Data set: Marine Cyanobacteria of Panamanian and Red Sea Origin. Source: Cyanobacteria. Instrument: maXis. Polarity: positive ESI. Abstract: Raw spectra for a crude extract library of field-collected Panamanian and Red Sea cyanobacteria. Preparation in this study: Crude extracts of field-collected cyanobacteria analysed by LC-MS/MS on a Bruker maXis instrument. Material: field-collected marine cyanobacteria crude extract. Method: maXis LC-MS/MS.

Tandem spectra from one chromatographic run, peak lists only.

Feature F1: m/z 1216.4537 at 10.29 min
Mass	533.2527	534.2557	535.2649	536.2734	549.4797	519.9213
Intensity	100	46	30	10	3	3

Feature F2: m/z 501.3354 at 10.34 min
Mass	263.0671	389.2054	121.0647	264.0740	390.2076	165.0913	121.1044	482.3974	375.2034	149.1325	482.2862	133.0704	136.0666	182.0261	105.0757	147.0831	216.1778	156.1402	247.2004	470.2017	291.2344	499.2488
Intensity	100	29	24	23	15	14	13	11	10	9	9	9	8	8	8	8	8	7	7	6	6	5

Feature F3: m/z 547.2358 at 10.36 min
Mass	547.2321	433.2344	307.0923	545.3835	121.0645	502.2224	519.2376	434.2373	487.2128	491.2406	460.2284	501.2238	476.2495	545.2977	209.0184	459.2128	181.1283	458.2347	475.2442	207.0640	287.7319	241.0768
Intensity	100	47	29	18	16	15	14	12	11	11	11	11	10	9	9	8	8	8	7	7	7	7

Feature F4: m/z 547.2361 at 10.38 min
Mass	547.2320	487.2135	501.2323	502.2265	307.0915	475.2497	545.3909	433.2327	183.0023	519.2309	460.2254	121.0662	209.0184	477.2156	545.2997	441.3297	488.2249	165.0891	272.1374	209.1421	434.2417	393.7187
Intensity	100	19	16	15	13	12	12	12	11	10	9	9	9	8	8	7	6	6	6	5	5	5

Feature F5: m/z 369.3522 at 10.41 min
Mass	340.2085	152.0526	218.1000	178.0673	153.0599	164.0532	232.1154	216.0837	179.0765	272.1464	145.1002	246.1339	341.2137	230.1011	97.0089	258.1309	219.1006	119.0855	288.1783	192.0838	99.0262	206.0975
Intensity	100	53	33	20	18	16	15	10	10	10	9	8	8	8	8	7	7	7	6	6	6	5

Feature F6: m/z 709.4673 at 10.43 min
Mass	709.4661	707.5236	706.5136	521.3323	411.2614	432.2946	407.7078	139.1397	706.4600	199.0727	295.1930	693.4708	707.4211	172.1134	349.2751	465.3181	381.3040	389.2316
Intensity	100	8	7	6	6	6	5	5	5	4	4	4	4	4	3	3	3	3

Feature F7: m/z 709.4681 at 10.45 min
Mass	709.4631	381.2941	667.7396	250.1966	247.1576	706.6125	705.5168	465.3210	707.4277	707.4971	442.8403	274.1422	303.1682	705.4626	707.5644	431.2801	541.2750	688.4316	707.7152	242.1609	422.2348	358.1961
Intensity	100	4	3	2	2	2	2	2	2	2	2	2	2	2	2	2	2	2	2	2	2	2

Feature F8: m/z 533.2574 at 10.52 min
Mass	533.2554	461.2672	531.3437	473.2328	531.3832	474.2386	530.3682	505.2529	530.4998	187.1165	475.2436	445.2439	462.2708
Intensity	100	22	20	14	11	11	11	10	10	9	7	6	5

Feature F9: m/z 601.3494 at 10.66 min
Mass	601.3430	220.0774	544.2170	542.1903	598.4880	147.1152	598.3254	380.2552	381.2558	183.1278	394.2119	336.1004	535.2281	165.1341	210.0891	570.1833	598.3834	599.3922	244.0688	376.2428	351.1235	219.0730
Intensity	100	20	11	10	10	9	9	9	9	7	7	7	7	6	6	6	6	5	5	5	5	5

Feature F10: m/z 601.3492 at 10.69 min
Mass	601.3440	220.0782	598.1807	599.1848	244.0784	174.0891	380.2509	381.2589	351.1227	570.1849	544.2039	125.0662	46.0281	463.1832	599.3417	366.2356	203.7728	237.2171	543.1940	245.1266	262.1521	529.3553
Intensity	100	25	15	14	9	8	7	7	7	7	7	6	6	6	6	6	6	6	5	5	5	5

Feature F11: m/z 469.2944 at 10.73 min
Mass	469.2914	409.2683	467.4377	410.2782	448.3239	466.1487	298.2749	157.0888	174.0918	467.3766	466.3495	467.3011	397.3610
Intensity	100	41	19	5	4	4	3	3	3	2	2	2	2

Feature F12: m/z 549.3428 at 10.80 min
Mass	549.3375	207.0582	225.0755	363.1354	133.0648	139.0774	547.3704	489.3111	172.1160	226.0796	208.0717	151.0727	433.2515	153.0936	437.2072	547.4064	224.1420	168.0785	438.2163	138.0673	147.1144	263.1219
Intensity	100	16	16	14	13	12	11	10	10	10	10	10	8	7	7	7	7	7	7	7	6	6

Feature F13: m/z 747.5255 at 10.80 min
Mass	747.5213	463.1443	340.2068	744.4858	385.2251	744.5665	174.9560	743.4576	604.5378	386.2383	342.2086	195.0014	372.2317	309.1365	479.3026	745.4596	313.2737
Intensity	100	10	9	9	8	8	7	7	6	6	5	5	5	5	5	5	5

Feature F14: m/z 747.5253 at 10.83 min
Mass	747.5192	341.2059	340.2026	264.2717	744.4809	339.1517	312.3088	713.4465	184.0722	744.4373	681.4044	511.2254
Intensity	100	11	10	9	8	8	8	7	7	7	7	5

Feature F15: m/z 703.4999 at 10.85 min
Mass	703.4954	701.4599	291.7184	175.1319	189.0830	614.9031	620.9196	249.1346	291.2171	643.4383	162.1109	700.4553	350.1542	466.3765	233.1745	570.4655	208.0980	196.1083	425.1158	360.1672	563.5069	147.0746
Intensity	100	12	9	8	6	6	6	6	6	6	6	6	6	5	5	5	4	4	4	4	4	4

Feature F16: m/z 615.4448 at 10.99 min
Mass	615.4428	109.1052	613.5080	189.1571	613.3218	534.6908	602.2997	612.3661	133.0981	183.0636	613.2775	234.1456	236.1751	612.9507	313.2729	390.2457	613.5729	612.5247
Intensity	100	12	11	11	9	8	8	8	8	8	7	7	6	6	6	6	5	5

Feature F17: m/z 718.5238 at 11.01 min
Mass	570.4700	149.0557	571.4799	284.2222	718.5233	683.5009	302.2332	700.5064	266.2124	553.4693	682.5012	238.2191	328.2872	572.4808	171.1159	248.2055	409.3083	552.4615	285.2282	223.1989	498.3167	430.2633
Intensity	100	63	39	38	22	21	21	19	19	19	18	15	12	11	11	10	10	10	9	9	9	9

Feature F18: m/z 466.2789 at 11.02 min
Mass	466.2769	298.1621	463.3122	367.3224	464.3063	178.0704	258.1346	150.0328	120.0902	214.1782	299.1691	190.0687	140.0446	163.0435	352.2084	179.0735	324.1720	174.0289	105.0683	123.0770	188.1683	130.0776
Intensity	100	19	15	14	13	12	11	11	10	10	10	9	9	8	8	7	7	7	7	7	7	6

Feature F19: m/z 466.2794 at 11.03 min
Mass	466.2775	298.1611	150.0359	260.1463	152.0561	165.0568	139.0443	206.0877	153.0608	406.2621	133.0982	436.2550	151.0498	190.0681	434.2503	138.0334	163.0459	188.1620	105.0718	176.0511	136.0211	140.0493
Intensity	100	12	9	8	7	7	7	6	6	6	5	5	5	5	4	4	4	4	4	4	4	4

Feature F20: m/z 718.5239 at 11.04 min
Mass	570.4742	149.0553	571.4731	266.2111	552.4621	718.5178	238.2164	284.2207	700.5040	302.2316	150.0584	682.4961	249.1866	274.2361	285.2229	328.2809	433.2305	325.2532	498.3155	240.2348	553.4630	701.5090
Intensity	100	50	40	30	26	24	22	21	21	20	17	16	13	13	13	13	12	12	12	12	12	12

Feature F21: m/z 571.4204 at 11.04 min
Mass	571.4157	253.0717	569.3383	166.0856	216.9849	105.0647	309.1339	325.2018	569.4185
Intensity	100	11	8	7	7	5	5	5	5

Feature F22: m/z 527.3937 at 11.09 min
Mass	527.3911	339.2295	283.1692	340.2338	165.0534	137.0550	525.2888	284.1702	524.5980	243.1187	524.4823	222.1162
Intensity	100	40	36	16	15	12	10	10	8	7	6	5

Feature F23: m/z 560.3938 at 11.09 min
Mass	558.3708	291.2263	151.0727	180.0673	448.2613	257.1030	471.3815	197.0806	207.0878	336.1398	369.2285	181.1247	478.3112	525.4229	208.1316	391.2039	179.0702	227.1865	305.1720	463.3672	150.1014	98.1009
Intensity	100	71	67	60	59	59	58	50	48	48	46	44	43	41	41	38	37	35	33	32	32	31

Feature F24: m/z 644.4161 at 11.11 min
Mass	644.4101	280.1534	135.1130	534.2916	474.2822	256.1380	586.4069	390.2495	255.1668	189.1540	262.1461	472.2656	147.0806	642.4335	313.2760	234.1501	362.1514	529.3272	520.4922	642.3347	478.3205	641.4214
Intensity	100	31	17	17	14	13	12	12	11	11	11	11	11	11	11	10	10	10	10	9	9	9

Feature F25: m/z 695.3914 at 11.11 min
Mass	695.3878	680.2041	474.2950	620.1796	610.1933	536.1263	682.2078	622.1680	681.2110	611.2001	693.4641	390.2431	506.2697	564.1693	675.4556	534.1552	547.1117	692.4666	566.1460	692.3938	520.1304	354.1975
Intensity	100	53	37	30	20	18	17	16	16	15	15	14	14	13	12	12	11	10	10	9	9	9

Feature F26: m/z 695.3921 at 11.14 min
Mass	695.3843	680.2025	620.1782	474.2941	681.2082	390.2448	682.1976	534.1453	610.1914	693.4626	372.2369	621.1844	692.4684	362.2436	535.1490	640.1776	391.2553	564.1616	506.2715	520.1320	363.2448	437.2168
Intensity	100	62	32	30	27	23	19	19	17	17	14	11	11	11	10	10	10	10	9	8	8	8

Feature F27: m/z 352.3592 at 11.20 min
Mass	352.3561	170.1556	331.3005	310.3028	185.1547	208.0821	105.0783	135.1158	291.1506	313.2956	227.1305	332.3009	350.1784
Intensity	100	13	12	9	9	8	8	8	7	6	6	5	5

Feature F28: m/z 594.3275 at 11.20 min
Mass	594.3247	242.1649	591.3840	402.3000	373.2337	342.2761	592.3899	171.0746	329.2120	577.5046	172.0806	157.0632	105.0757	121.0728	300.2047	407.2382	592.2574	93.0711	287.1554	575.4432	564.4187	146.0646
Intensity	100	33	32	30	25	21	19	16	11	10	9	8	8	8	8	8	8	8	8	8	7	7

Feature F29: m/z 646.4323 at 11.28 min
Mass	646.4288	559.2695	586.4100	633.3046	216.1364	587.2674	474.2808	234.1429	531.2317	473.2313	644.4088	262.1447	280.1520	561.2823	549.2794	207.1368	526.3946	643.5371	244.1380	459.2119	578.2940	587.4191
Intensity	100	48	15	15	14	14	14	9	8	8	7	7	7	7	7	6	6	6	6	6	6	5

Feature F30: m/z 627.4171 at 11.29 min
Mass	627.4165	280.1555	616.9225	625.5544	376.2296	298.1637	625.4123	358.2245	151.1069	616.4261	173.0741	388.2361	171.1130	310.2283	390.2525	276.1977	568.4068	357.2069	97.0087	193.0969	301.1668	619.4709
Intensity	100	16	13	11	11	10	10	9	9	8	8	7	7	7	7	6	6	6	6	6	6	6

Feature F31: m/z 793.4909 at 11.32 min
Mass	793.4832	491.2592	543.2939	492.2643	790.4847	307.2260	184.0778	544.2881	233.1857	203.0532	313.2763	403.3185	791.5078	790.5587	135.0785	308.2539	189.1323	477.8197	405.3357	407.3113	105.0708	175.1130
Intensity	100	19	11	7	6	6	4	4	4	3	3	3	3	3	3	3	3	2	2	2	2	2

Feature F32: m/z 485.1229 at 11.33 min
Mass	172.1154	116.0516	483.3630	174.1143	218.1021	439.1324	219.1089	483.2188	440.1284	485.1180	482.4766	173.1195	441.1360	117.0533	314.2345	436.2901	116.1412	317.1284	482.3835	237.1694
Intensity	100	14	12	10	9	9	9	8	8	8	7	6	6	6	6	6	5	5	5	4

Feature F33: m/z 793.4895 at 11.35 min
Mass	793.4842	491.2616	149.0231	492.2658	543.2924	391.2796	791.5336	791.4879	469.2906	307.2270	147.1151	407.3258	184.0705	790.5094	123.1171	405.3142	544.2909	609.3530	445.6744	308.2304	167.0329	231.1546
Intensity	100	36	17	13	13	10	5	4	4	4	4	4	3	3	3	3	3	3	3	2	2	2

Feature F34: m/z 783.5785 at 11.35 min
Mass	393.2976	413.2656	394.3005	414.2699	301.1406	395.3022	184.0753	415.2740	302.1458	391.2814
Intensity	100	55	19	13	9	4	4	4	3	3

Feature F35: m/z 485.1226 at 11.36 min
Mass	172.1151	116.0529	439.1345	173.1221	218.1016	483.3584	441.1333	163.9266	477.2461	300.9805	368.2492	110.0633	170.1985	483.2903	482.3765	442.1505	174.1085
Intensity	100	21	20	10	8	8	7	6	6	6	5	5	5	5	4	4	4

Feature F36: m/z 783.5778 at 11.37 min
Mass	393.2977	413.2657	394.3012	414.2701	391.2814	301.1398	395.3029	415.2727
Intensity	100	52	26	16	5	4	4	3

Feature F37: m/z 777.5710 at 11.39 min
Mass	413.2667	391.2810	777.5677	393.2947	414.2714	392.2832	184.0693	301.1406	550.4845	386.3380
Intensity	100	57	24	16	14	13	9	7	5	3

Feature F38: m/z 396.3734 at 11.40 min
Mass	396.3710	145.1012	133.1021	147.1184	149.0232	157.1000	151.0270	173.1341	150.0259	131.0839	394.2990	159.1171	213.1650	119.0841	187.1480	146.1080	143.0923	151.0581	135.1193	117.0691	144.0915	297.2598
Intensity	100	36	35	33	30	30	26	23	22	22	18	18	18	16	14	14	14	14	12	12	12	12

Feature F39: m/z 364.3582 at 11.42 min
Mass	364.3569	130.1566	198.1884	240.2378	114.9804	337.2650	105.0717	184.1683	212.1959	226.2161	238.2136
Intensity	100	22	16	9	6	6	5	4	4	4	4

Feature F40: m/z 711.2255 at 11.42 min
Mass	620.1822	694.2194	711.2236	696.2213	695.2219	610.1988	536.1354	621.1879	622.1855	564.1575	534.1479	566.1577	546.1550	612.2003	697.2241	520.1288	535.1490	548.1650	537.1346	508.1272	611.1959	565.1590
Intensity	100	93	88	59	57	56	44	36	30	28	27	23	23	23	23	22	22	21	20	19	17	15

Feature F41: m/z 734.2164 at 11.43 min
Mass	734.2133	731.4877	413.2659	732.5558	688.1649	731.5394	732.5014	253.0686	184.0702	730.5576	175.0773	494.4918	391.2740	221.1629	185.0750	209.0858	726.3902	571.3197	148.0981	250.1562	638.2711	343.1591
Intensity	100	70	41	32	26	24	22	20	20	20	20	20	19	17	17	17	17	16	16	16	16	16

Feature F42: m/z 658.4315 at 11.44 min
Mass	658.4280	292.1560	486.2781	598.4133	426.2646	246.1473	274.1435	599.4089	228.1363	247.1533	546.3015	310.1645	538.3911	487.2904	655.4648	173.0561	256.1322	150.1259	201.1265	265.1397	251.0932	219.1423
Intensity	100	18	12	11	11	10	9	8	7	6	6	5	5	5	4	4	4	4	4	4	4	4

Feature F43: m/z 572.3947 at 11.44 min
Mass	572.3928	400.2410	460.2660	202.1230	266.1388	248.1293	512.3652	220.1332	175.1097	348.1379	174.1274	349.1395	317.1729	289.1239	205.1266	249.1302	461.2792	288.1211	295.2447	401.2495	441.3066	233.1275
Intensity	100	17	12	11	10	10	8	8	5	4	4	4	4	4	3	3	3	3	3	3	3	3

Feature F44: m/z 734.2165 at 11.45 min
Mass	734.2168	732.4936	383.2045	688.1686	660.1703	184.0755	661.1636	338.3471	391.2767	235.0567	401.3408	538.5239	731.5612	512.5158	392.2920	732.4305	690.1675	377.1919	731.4955	662.1763	532.2856	717.5439
Intensity	100	42	22	22	21	20	20	18	17	15	15	15	15	14	14	14	13	12	12	12	9	9

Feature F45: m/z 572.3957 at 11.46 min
Mass	572.3917	400.2440	202.1224	248.1318	460.2688	175.1089	249.1311	512.3693	288.1186	317.1719	348.1460	318.1768	220.1334	174.1267	266.1395	230.1184	401.2453	513.3760	569.3737	570.4258	569.4174	570.3237
Intensity	100	11	9	6	6	5	5	4	4	3	3	3	3	3	3	2	2	2	2	2	2	1

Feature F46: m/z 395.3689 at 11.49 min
Mass	395.3669	145.1038	133.1015	159.1174	147.1194	338.3426	157.1005	393.2126	241.1927	96.0883	173.1306	255.2129	275.2708	146.1048	143.0993	215.1848	135.1167	109.0999	111.1148	393.2922	131.0872	107.0816
Intensity	100	31	23	20	15	14	12	12	12	12	11	11	11	11	11	10	10	10	9	9	9	9

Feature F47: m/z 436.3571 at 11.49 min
Mass	100.0752	436.3529	101.0799	147.1154	338.3448	401.3379
Intensity	100	77	10	9	6	3

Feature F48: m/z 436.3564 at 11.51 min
Mass	100.0748	436.3554	101.0794	322.2695	68.9495	434.3365	126.0511	397.3021	339.3510	267.1437
Intensity	100	59	10	8	7	7	7	6	6	5

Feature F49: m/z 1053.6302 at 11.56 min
Mass	1053.6228	660.1627	486.3564	640.4058	1051.7378	701.3635	551.3577	595.3760	589.4623	577.3704	489.3232	639.3992	740.5298	584.3288	621.3966	419.2764
Intensity	100	10	8	8	5	5	5	5	5	5	4	4	4	4	4	4

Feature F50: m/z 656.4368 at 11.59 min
Mass	656.4359	654.4872	654.4179	653.4448	637.4058	247.1303	292.1505	274.1465	381.1196	361.2173	119.0852	599.4374	158.9510	577.4487	638.4594	417.2767	653.5430	120.0943	376.2398	529.8628	242.2855	602.4645
Intensity	100	68	41	35	28	25	25	24	24	23	21	20	18	18	18	18	18	17	17	17	17	17

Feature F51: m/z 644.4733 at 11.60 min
Mass	644.4682	390.2456	372.2341	388.2315	391.2495	358.2187	373.2355	389.2299	235.1345	137.0372	178.0692	166.0647	119.0861	624.4359	133.1035	181.0902	183.1190	218.0987	177.1232	356.2035	157.1036	161.0962
Intensity	100	69	51	41	30	17	17	15	14	14	14	13	11	11	11	10	10	10	10	9	9	9

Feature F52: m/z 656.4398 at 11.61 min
Mass	656.4308	654.4880	654.4194	599.4407	547.3384	600.4462	487.3078	653.4069	225.1645	279.0826	334.1265	269.1445	291.1187	641.4567	653.3133	241.1200	528.4951	530.8340	559.3884	636.4141	577.4637	191.1094
Intensity	100	41	34	34	29	25	24	22	20	20	17	17	17	16	16	15	15	15	15	15	14	14

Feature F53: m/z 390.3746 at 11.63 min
Mass	149.0224	390.3733	130.1592	150.0248	167.0343	279.1599	320.2940	52.9467	108.0939	240.2624	154.1463	388.2413	109.0992	266.2381	184.1669	247.1383	296.2946	240.2250	212.1959
Intensity	100	95	15	12	8	7	6	5	5	5	5	5	4	4	4	4	4	4	4

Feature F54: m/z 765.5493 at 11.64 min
Mass	765.5496	763.4695	761.5793	763.5834	625.5273	500.3927	283.1191	184.0697	423.2082	478.3026	303.2264	285.2376	705.4545	202.1662	273.9219	763.3192	763.7882	432.3362	323.1183	259.0991	762.5786	504.3703
Intensity	100	28	21	15	12	10	10	10	10	10	9	8	8	8	8	8	8	7	7	7	7	7

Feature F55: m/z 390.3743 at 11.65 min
Mass	390.3723	149.0217	130.1598	212.1987	149.1333	198.1891	128.1400	388.2358	124.0541	335.1899	336.3342	276.1139	150.0275	107.0920	333.1358	226.2262	109.0984	183.1187	280.2653	294.2899	322.3062	360.2137
Intensity	100	68	15	14	7	7	6	5	5	5	5	5	4	4	4	4	4	4	4	4	4	4

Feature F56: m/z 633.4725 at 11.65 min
Mass	633.4657	631.4559	561.2791	390.2478	311.1575	381.2766	631.4108	577.4517	520.2856	562.2792	630.4466	408.1685	377.2312	205.1321	630.3519	253.1434	190.1354	631.5738	261.1292	578.4676	269.1479	507.3281
Intensity	100	17	13	10	9	9	8	7	7	7	6	6	6	6	6	5	5	5	5	5	4	4

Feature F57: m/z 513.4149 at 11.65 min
Mass	513.4114	511.3583	172.1188	178.0823	277.2199	169.0458	413.2554
Intensity	100	28	7	4	4	3	3

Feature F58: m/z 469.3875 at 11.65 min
Mass	469.3853	467.5122	389.2135	427.2979	355.0317	467.1037	425.1445	453.3664	467.3283
Intensity	100	8	7	7	7	6	5	5	4

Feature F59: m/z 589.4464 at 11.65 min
Mass	589.4427	587.4230	570.4747	266.2090	142.0604	284.2243	360.2747	334.2402	200.1973	145.0905	438.5324	313.2695	206.1189	302.2297	586.4027	291.2312	333.1822	286.2815	402.3011	585.2866	587.5621	403.2992
Intensity	100	14	10	9	9	7	7	6	6	6	6	6	5	5	5	4	4	4	4	4	4	4

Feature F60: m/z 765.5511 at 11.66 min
Mass	765.5455	763.4628	265.1038	761.4980	283.1183	287.0915	184.0713	277.1113	237.1021	215.1441	165.0883	422.3502	95.0850	607.4353	762.5103	259.0924	763.5914	284.2846	253.1660	349.2916	524.5024	119.0820
Intensity	100	27	12	11	11	10	10	10	9	8	8	7	7	7	7	7	7	7	7	7	6	6

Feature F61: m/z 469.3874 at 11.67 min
Mass	469.3850	467.1069	93.0979	133.0292	451.3880	453.3469	429.3688	425.3172
Intensity	100	7	6	5	5	4	4	3

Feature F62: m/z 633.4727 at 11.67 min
Mass	633.4686	630.4583	577.4557	390.2451	631.4459	223.1423	507.3282	376.2287	358.2286	209.0961	190.1301	254.2530	613.4460	276.1497	368.2913	149.1342	163.0518	342.2714	157.0999	614.4927	373.2340	222.1004
Intensity	100	16	15	14	10	7	6	6	5	5	5	5	5	5	5	4	4	4	4	4	4	4

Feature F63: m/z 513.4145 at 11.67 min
Mass	513.4116	511.3634	331.1820	109.0991	259.1019	490.1492	163.1483	222.1042	318.8060	511.4415	172.1125	510.2645	413.2855	233.1304	470.3582
Intensity	100	22	7	5	5	5	5	5	5	4	4	4	4	3	3
